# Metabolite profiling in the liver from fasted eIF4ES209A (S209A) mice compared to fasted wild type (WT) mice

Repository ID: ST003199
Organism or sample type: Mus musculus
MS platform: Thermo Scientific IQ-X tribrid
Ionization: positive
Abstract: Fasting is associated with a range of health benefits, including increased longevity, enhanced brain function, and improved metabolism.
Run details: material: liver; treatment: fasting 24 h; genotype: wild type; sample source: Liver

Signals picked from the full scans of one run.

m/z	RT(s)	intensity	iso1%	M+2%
137.046	345	1.7e6	-	-
268.104	345	1.1e6	10	-
245.161	345	7.0e5	10	-
203.103	345	5.9e5	8	-
304.176	347	1.0e7	14	2
204.134	347	2.3e6	8	-
148.097	347	1.5e6	5	-
152.057	347	1.2e6	5	-
302.160	347	8.9e5	15	-
130.159	348	2.2e6	8	-
204.087	348	1.2e6	7	-
244.129	348	9.1e5	11	3
122.081	348	6.1e5	5	-
212.095	350	3.2e7	7	4
332.171	350	1.6e6	16	3
129.102	350	9.2e5	5	-
194.085	350	8.3e5	-	-
133.061	351	1.1e7	4	-
115.050	351	7.4e6	4	-
90.055	351	2.4e6	-	-
72.081	353	1.1e7	6	-
166.073	353	6.8e6	6	-
90.091	354	1.0e6	-	-
118.086	356	4.9e7	0	-
72.081	356	1.3e7	5	-
119.090	356	2.9e6	2	-
244.112	356	5.7e5	14	4
130.086	357	1.8e7	6	-
84.081	357	9.5e5	6	-
147.048	359	3.0e6	6	4
164.074	359	2.8e6	6	-
153.041	360	5.0e6	5	-
176.128	360	3.6e6	7	-
285.083	360	3.5e6	10	-
276.127	360	2.2e6	10	-
210.089	360	1.2e6	6	-
198.124	360	6.5e5	9	-
143.082	362	3.1e6	6	-
290.160	363	9.6e5	17	-
224.113	363	9.4e5	9	-
160.097	365	2.5e7	7	1
334.187	365	2.4e7	15	2
70.065	365	9.2e6	4	-
240.109	365	1.4e6	8	-
278.142	365	1.3e6	18	6
400.147	365	1.0e6	11	-
205.101	365	9.7e5	12	-
367.144	365	9.3e5	11	-
327.159	365	9.1e5	18	-
116.065	365	8.4e5	12	-
192.123	365	7.8e5	6	-
216.123	365	7.1e5	11	-
116.071	367	1.4e8	6	-
288.203	367	8.6e5	13	-
116.066	368	7.9e5	12	-
70.065	370	9.5e6	4	-
131.082	370	1.8e6	4	-
116.075	370	1.4e6	5	49
116.074	371	2.2e6	3	9
116.076	371	8.0e5	9	26
284.099	373	5.2e6	10	1
152.057	373	3.5e6	5	-
276.144	373	8.4e5	13	-
170.092	374	7.9e6	7	-
288.144	374	1.4e6	13	-
282.120	374	1.2e6	13	-
113.107	374	8.5e5	7	-
146.081	376	9.2e6	6	-
241.117	376	7.3e5	-	-
232.118	377	1.0e6	10	-
214.108	377	7.1e5	11	-
143.082	377	6.1e5	7	-
209.096	379	1.3e6	9	4
102.091	379	7.8e5	5	-
290.160	380	6.5e7	15	2
182.081	380	2.5e7	9	-
165.055	380	4.0e6	9	-
136.076	380	2.1e6	9	-
122.081	382	1.1e7	4	-
786.165	382	4.7e6	33	9
104.071	382	2.9e6	4	-
190.144	382	9.4e5	10	-
198.089	383	3.9e6	6	-
189.123	383	3.6e6	8	-
332.146	383	1.6e6	15	-
350.102	383	7.3e5	14	-
132.102	385	1.7e6	6	-
161.092	387	1.3e6	-	-
247.058	388	3.3e6	8	-
332.171	388	2.1e6	-	-
247.129	388	1.4e6	7	-
162.119	390	3.3e6	-	-
162.104	390	3.2e6	-	-
162.112	391	5.2e8	8	1
323.218	391	9.4e6	15	-
162.105	393	2.8e6	-	-
163.110	393	2.0e6	-	-
103.039	393	1.0e6	-	-
258.064	393	6.9e5	-	-
162.127	393	6.3e5	-	-
102.091	393	5.6e5	-	-
167.048	397	5.6e6	5	4
279.119	397	1.5e6	-	-
224.113	397	5.9e5	-	-
146.118	399	2.5e7	7	-
282.119	399	1.1e6	13	-
160.133	400	3.6e7	7	-
104.071	400	1.8e7	-	-
334.186	400	1.1e7	14	2
144.102	400	3.8e6	9	-
259.093	400	2.5e6	13	-
274.111	400	2.1e6	10	3
380.167	400	9.8e5	12	-
276.144	402	3.0e7	12	1
129.066	402	1.9e7	5	-
212.095	402	1.6e7	8	4
170.093	402	7.8e6	8	-
371.114	402	2.5e6	14	4
124.087	402	1.1e6	6	-
582.201	402	8.7e5	24	9
288.203	402	7.5e5	13	-
178.107	402	5.7e5	5	-
291.155	403	6.5e5	13	-
118.086	405	3.5e7	6	-
175.108	405	4.3e6	7	-
100.076	405	3.6e6	5	-
87.044	405	2.0e6	4	-
262.129	405	1.4e6	12	-
252.108	406	1.2e6	10	-
274.188	406	1.1e6	9	-
350.102	408	2.3e6	6	4
372.084	408	7.4e5	15	4
349.118	409	2.0e7	12	3
90.055	409	1.3e6	-	-
151.054	409	8.1e5	4	-
131.082	409	7.4e5	-	-
248.113	411	1.3e7	10	2
332.171	411	2.1e6	14	3
357.214	411	7.8e5	18	-
90.055	412	1.6e7	3	-
117.066	412	1.3e7	4	-
171.113	412	1.9e6	8	-
322.107	412	1.2e6	11	4
246.181	412	1.1e6	12	-
274.111	412	9.0e5	-	-
90.055	414	1.3e7	4	1
261.120	414	6.9e5	9	-
197.104	415	1.1e6	7	-
180.087	415	9.3e5	5	-
184.073	415	6.9e5	5	5
234.134	415	5.8e5	-	-
596.217	417	2.5e6	26	11
134.081	417	1.1e6	5	-
320.171	417	7.9e5	14	-
168.077	417	5.8e5	-	-
385.130	418	1.4e7	15	4
104.071	420	1.8e7	5	-
188.103	421	4.7e6	6	-
126.022	423	9.0e7	2	6
120.066	423	1.3e7	4	-
258.110	423	2.8e6	8	-
102.055	423	2.5e6	4	-
74.060	423	1.5e6	-	-
143.049	423	8.1e5	-	-
189.087	423	7.1e5	8	-
127.021	423	5.6e5	-	-
626.081	424	5.2e6	16	24
574.095	424	3.8e6	18	4
284.080	424	1.1e6	13	6
251.037	426	2.7e7	4	9
290.135	426	2.2e7	11	2
120.066	426	8.6e6	6	-
501.067	426	6.6e6	14	17
108.011	426	2.3e6	2	4
751.096	426	2.1e6	25	29
876.110	426	1.7e6	32	37
126.028	426	8.5e5	5	67
129.066	426	8.3e5	5	-
161.092	426	5.8e5	6	-
376.052	427	2.4e6	8	-
234.097	427	1.1e6	10	-
126.026	427	9.8e5	4	58
233.150	427	9.0e5	10	-
306.155	429	1.8e7	14	2
174.087	429	6.3e5	7	-
144.982	431	1.5e6	4	44
191.103	431	1.5e6	6	-
344.148	433	3.0e6	12	-
309.130	434	2.4e7	12	2
350.182	434	1.2e7	16	2
248.095	434	5.3e6	10	4
291.119	434	2.2e6	13	2
276.192	434	2.1e6	13	-
162.076	434	7.5e5	-	-
122.081	434	7.3e5	5	-
273.109	434	5.9e5	13	-
132.066	436	2.2e7	5	-
90.055	436	3.7e6	-	-
250.111	436	1.5e6	11	78
86.060	436	1.1e6	-	-
